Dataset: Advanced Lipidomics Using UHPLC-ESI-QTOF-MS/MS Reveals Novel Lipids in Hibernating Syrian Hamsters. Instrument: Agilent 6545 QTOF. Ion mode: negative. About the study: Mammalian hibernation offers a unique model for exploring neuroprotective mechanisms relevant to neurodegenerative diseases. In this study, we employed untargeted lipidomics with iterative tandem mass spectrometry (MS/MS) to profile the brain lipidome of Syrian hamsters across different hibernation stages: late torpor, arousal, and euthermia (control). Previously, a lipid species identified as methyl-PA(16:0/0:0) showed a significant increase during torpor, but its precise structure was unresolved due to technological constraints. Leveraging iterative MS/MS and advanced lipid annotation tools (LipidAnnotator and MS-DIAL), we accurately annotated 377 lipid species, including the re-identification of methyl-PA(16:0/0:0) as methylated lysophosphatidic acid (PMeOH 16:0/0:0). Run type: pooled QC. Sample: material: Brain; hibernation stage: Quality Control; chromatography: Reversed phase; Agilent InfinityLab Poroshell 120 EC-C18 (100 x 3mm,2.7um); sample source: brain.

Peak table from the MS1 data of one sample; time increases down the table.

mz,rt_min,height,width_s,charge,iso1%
337.237,0.99,8.3e2,14,-,-
537.344,0.99,7.9e2,29,-,-
313.238,0.99,1.0e3,9,-,-
157.123,1.00,5.6e3,3,-,-
514.324,1.00,1.3e3,17,-,-
409.107,1.01,2.2e3,6,-,-
173.104,1.02,1.9e3,19,-,-
223.026,1.04,1.3e3,3,-,-
298.931,1.05,1.0e3,24,-,-
269.212,1.07,1.8e3,6,-,-
236.015,1.07,8.3e2,18,-,-
207.139,1.10,8.0e2,9,-,-
342.215,1.11,8.5e2,7,-,-
171.139,1.12,5.3e3,3,1,14
145.098,1.12,1.5e3,39,-,-
325.217,1.12,1.0e3,6,-,-
160.010,1.13,8.2e2,26,-,-
341.212,1.14,2.2e3,6,-,-
289.086,1.15,2.2e3,3,1,22
295.227,1.16,4.0e3,11,1,21
317.211,1.18,4.5e3,3,1,24
301.217,1.18,1.8e3,2,-,-
293.212,1.19,1.6e3,5,1,27
283.228,1.19,1.0e3,10,-,-
161.006,1.22,2.4e3,31,-,-
265.147,1.24,4.3e3,3,1,18
167.108,1.24,7.8e2,3,-,-
289.087,1.26,2.1e3,5,1,27
297.153,1.26,1.4e3,6,-,-
185.155,1.27,2.0e3,3,1,14
345.241,1.29,1.6e3,6,1,32
208.097,1.29,1.5e3,3,-,-
271.228,1.31,8.3e2,4,-,-
495.380,1.34,9.3e2,3,-,-
321.242,1.35,1.5e3,6,-,-
313.238,1.36,1.8e3,5,1,26
309.174,1.41,1.9e3,3,-,-
102.974,1.42,8.9e2,6,-,-
317.212,1.44,6.0e3,3,1,22
347.258,1.44,2.6e3,3,-,-
312.172,1.44,8.1e2,11,-,-
415.271,1.45,1.5e3,4,1,27
216.978,1.48,1.2e3,36,-,-
341.212,1.49,4.9e3,3,1,22
301.217,1.49,1.0e3,4,-,-
271.227,1.49,8.6e2,3,-,-
250.144,1.50,1.8e3,3,-,-
353.200,1.50,1.1e3,3,-,-
343.228,1.52,5.0e3,3,1,25
455.291,1.52,8.5e2,4,-,-
666.058,1.54,9.6e2,3,-,-
348.262,1.54,8.3e2,4,-,-
403.270,1.56,8.0e2,4,-,-
178.973,1.60,9.5e2,20,-,-
362.290,1.64,9.1e2,5,-,-
590.249,1.65,1.8e3,5,1,41
619.288,1.67,4.1e3,3,1,33
225.185,1.68,4.0e3,5,1,15
544.267,1.69,1.1e3,4,1,43
433.316,1.69,2.1e3,8,-,-
555.272,1.71,2.7e3,3,1,37
441.202,1.72,1.8e3,3,1,34
326.187,1.72,8.7e2,11,-,-
431.301,1.73,4.3e3,4,1,33
293.179,1.73,1.7e3,4,1,24
384.253,1.73,1.1e3,3,-,-
200.954,1.73,1.0e3,40,-,-
410.237,1.74,1.7e3,3,1,27
325.184,1.74,4.6e3,14,-,-
360.254,1.77,1.7e3,4,1,35
531.272,1.77,1.2e3,3,-,-
213.186,1.78,3.0e3,3,-,-
364.960,1.79,1.4e3,60,-,-
542.288,1.81,7.6e2,3,-,-
269.212,1.83,1.1e3,5,-,-
295.227,1.88,1.4e3,5,1,24
271.227,1.88,1.0e3,12,-,-
143.991,1.89,1.0e3,31,-,-
433.316,1.90,1.1e3,5,-,-
282.957,1.94,2.0e3,63,-,-
626.346,1.94,9.9e2,3,-,-
123.969,1.95,2.6e3,99,-,-
552.330,1.95,2.3e3,5,1,28
388.285,1.95,1.7e3,4,-,-
342.265,1.98,4.6e3,3,1,25
431.301,2.00,3.2e3,4,1,31
251.201,2.00,2.6e3,8,-,-
602.345,2.01,1.0e3,4,1,47
688.283,2.02,1.1e3,4,-,-
571.288,2.03,2.6e3,4,1,42
239.201,2.03,1.8e3,4,1,24
433.316,2.03,1.3e3,3,-,-
337.204,2.03,9.8e2,2,-,-
606.281,2.04,1.9e3,3,1,27
362.237,2.04,8.1e2,3,-,-
450.262,2.04,2.2e3,4,1,24
297.243,2.05,3.1e3,9,-,-
496.267,2.06,1.2e3,3,-,-
522.283,2.06,7.8e2,5,-,-
167.975,2.07,2.8e3,126,-,-
298.247,2.08,8.0e2,8,-,-
708.348,2.09,1.2e3,3,1,38
582.280,2.10,2.0e3,4,1,32
312.254,2.10,1.0e3,3,-,-
664.285,2.10,9.7e2,4,1,37
120.039,2.14,1.2e3,9,-,-
684.350,2.15,1.4e3,4,1,36
483.272,2.15,7.7e2,3,-,-
368.280,2.16,2.6e3,4,1,26
546.260,2.16,9.9e2,4,1,34
714.278,2.16,8.9e2,5,-,-
347.259,2.16,8.7e2,3,-,-
830.224,2.16,7.7e2,4,-,-
688.283,2.17,5.4e3,4,1,36
770.286,2.17,2.2e3,5,1,47
644.235,2.17,1.7e3,4,1,36
622.254,2.17,1.7e3,4,1,31
632.274,2.17,1.7e3,3,1,42
748.221,2.17,1.1e3,4,-,-
1071.544,2.17,8.6e2,3,1,66
792.268,2.17,8.4e2,3,-,-
399.269,2.18,2.2e3,350,-,-
710.265,2.18,1.3e3,4,1,31
852.289,2.18,1.2e3,3,1,34
726.239,2.18,1.2e3,3,1,29
1049.562,2.18,8.9e2,3,1,68
101.967,2.19,2.6e3,129,-,-
597.303,2.19,1.7e3,4,1,35
578.345,2.21,2.0e3,4,1,35
388.252,2.22,1.1e3,5,-,-
522.283,2.23,6.3e3,5,1,29
102.965,2.23,2.2e3,98,-,-
544.266,2.23,1.4e3,4,-,-
608.276,2.24,1.5e3,4,-,-
664.284,2.24,5.4e3,3,1,32
746.287,2.24,2.2e3,3,-,-
620.236,2.24,1.7e3,4,1,28
598.254,2.24,1.4e3,3,1,29
686.266,2.24,1.2e3,4,-,-
702.239,2.24,1.1e3,4,1,35
1001.562,2.24,7.9e2,2,1,77
225.160,2.25,5.6e3,190,-,-
828.289,2.25,1.1e3,4,1,38
724.221,2.25,8.9e2,4,-,-
690.279,2.26,7.6e2,4,-,-
747.290,2.27,8.0e2,5,-,-
446.963,2.28,1.3e3,10,-,-
338.268,2.29,2.1e3,4,1,29
124.966,2.29,2.0e3,106,-,-
572.298,2.29,9.8e2,4,-,-
431.302,2.29,8.8e2,7,-,-
476.278,2.30,2.1e3,4,1,38
180.975,2.30,8.0e2,20,-,-
509.288,2.33,2.9e3,4,1,26
1006.009,2.33,1.4e3,89,1,29
102.974,2.33,9.8e2,5,-,-
228.939,2.34,1.0e3,17,-,-
143.991,2.34,9.7e2,10,-,-
285.181,2.35,2.5e3,244,-,-
323.259,2.35,1.2e3,4,-,-
169.983,2.35,8.4e2,5,-,-
335.220,2.37,2.6e3,4,1,20
151.026,2.38,1.3e3,6,-,-
415.271,2.38,1.0e3,6,-,-
417.222,2.38,7.9e2,4,-,-
423.251,2.39,3.7e3,3,1,26
352.286,2.39,9.6e2,4,-,-
1248.233,2.40,4.3e3,3,1,50
573.242,2.40,4.1e3,4,1,39
349.214,2.40,2.6e3,4,1,26
655.244,2.40,2.2e3,5,1,34
301.217,2.40,2.2e3,3,1,29
305.215,2.40,1.6e3,10,-,-
636.349,2.40,1.1e3,5,1,33
822.564,2.40,9.6e2,3,1,63
611.197,2.40,7.9e2,4,-,-
435.230,2.41,3.9e3,4,1,24
393.242,2.41,3.0e3,4,1,33
363.209,2.41,2.9e3,4,1,23
553.401,2.41,2.8e3,4,1,36
759.457,2.41,2.6e3,3,1,58
191.181,2.41,2.0e3,4,-,-
447.191,2.41,1.9e3,4,1,37
841.460,2.41,1.8e3,3,1,51
666.484,2.41,1.7e3,3,1,39
229.195,2.41,1.7e3,4,-,-
411.215,2.41,1.6e3,4,-,-
529.194,2.41,1.6e3,4,-,-
735.522,2.41,1.3e3,3,1,63
463.207,2.41,1.1e3,4,-,-
517.234,2.41,1.1e3,5,-,-
633.179,2.41,9.8e2,5,1,36
249.185,2.41,9.8e2,3,-,-
923.463,2.41,9.4e2,3,1,76
737.247,2.41,9.2e2,5,1,33
813.428,2.41,8.7e2,3,1,47
733.526,2.41,8.5e2,3,1,47
309.222,2.41,8.4e2,4,-,-
175.149,2.41,8.3e2,2,-,-
507.213,2.41,8.1e2,4,-,-
